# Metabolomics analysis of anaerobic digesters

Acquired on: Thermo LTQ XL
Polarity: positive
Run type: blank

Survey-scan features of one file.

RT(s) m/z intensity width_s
612 281.189 2.4e4 30
612 458.349 1.0e4 9
612 243.287 1.0e4 9
612 378.321 9.8e3 10
612 122.964 9.8e3 41
612 365.157 8.9e3 8
613 130.158 1.0e5 64
613 466.622 1.3e4 16
613 267.172 9.2e3 6
613 239.106 8.0e3 14
614 324.076 1.7e4 6
614 324.062 1.7e4 7
614 155.154 1.0e4 9
614 79.991 7.8e3 6
615 193.143 7.9e3 8
615 546.400 5.9e3 8
616 118.086 2.4e5 7
616 164.106 5.9e4 15
616 286.106 5.0e4 32
616 288.117 3.6e4 26
616 289.112 2.0e4 32
616 164.117 1.9e4 10
616 200.018 8.7e3 8
616 286.083 7.8e3 12
617 112.895 2.3e4 21
617 146.093 2.2e4 9
617 594.203 9.1e3 8
617 117.113 9.0e3 12
618 611.173 6.1e3 9
619 104.107 1.3e4 32
619 270.093 1.0e4 33
619 131.162 8.6e3 12
620 77.071 1.4e4 29
620 199.180 8.7e3 31
621 286.094 1.3e4 9
622 204.015 1.3e4 9
622 288.121 1.2e4 7
622 151.096 9.8e3 10
623 178.125 4.0e4 35
623 345.170 2.2e4 39
623 286.100 1.7e4 56
623 180.987 1.0e4 15
623 237.978 8.5e3 6
623 56.049 5.8e3 9
623 114.892 8.2e3 34
624 268.082 9.2e3 11
624 156.042 8.6e3 21
624 60.057 7.9e3 25
624 243.287 7.0e3 6
625 81.044 6.8e3 9
625 139.990 5.6e3 7
626 104.107 1.5e4 13
626 98.975 9.3e3 21
626 202.969 8.2e3 7
627 325.073 8.7e4 54
627 284.085 8.2e3 8
628 326.067 6.2e4 22
629 183.047 2.2e4 8
629 286.044 1.0e4 25
629 166.116 8.0e3 4
630 286.095 1.1e4 5
630 146.099 9.0e3 11
631 165.109 1.8e5 25
631 193.144 7.6e3 8
631 286.108 5.3e4 8
631 286.120 4.8e4 32
631 286.135 1.5e4 6
632 324.077 1.8e4 17
632 286.183 1.2e4 19
632 117.113 1.1e4 8
632 158.985 9.8e3 15
633 326.067 6.2e4 21
633 286.101 2.2e4 21
635 384.082 3.0e4 92
635 594.203 9.3e3 16
635 372.346 8.9e3 23
635 220.020 7.8e3 7
635 274.273 7.2e3 12
636 120.966 1.5e5 5
636 406.202 6.9e3 8
636 60.349 5.7e3 10
638 59.061 1.3e4 12
638 117.113 1.2e4 9
638 286.137 9.9e3 7
638 164.099 9.3e3 9
638 277.062 7.4e3 10
639 239.106 3.7e4 18
639 286.098 2.2e4 51
639 122.964 1.4e4 12
639 287.121 1.1e4 12
639 144.982 7.6e3 17
639 77.004 6.9e3 6
639 290.106 5.7e3 9
640 112.895 1.5e4 30
640 64.014 1.1e4 52
640 151.096 8.5e3 28
640 463.302 2.4e4 48
641 325.072 7.4e4 6
641 310.092 5.3e4 20
641 178.125 4.3e4 45
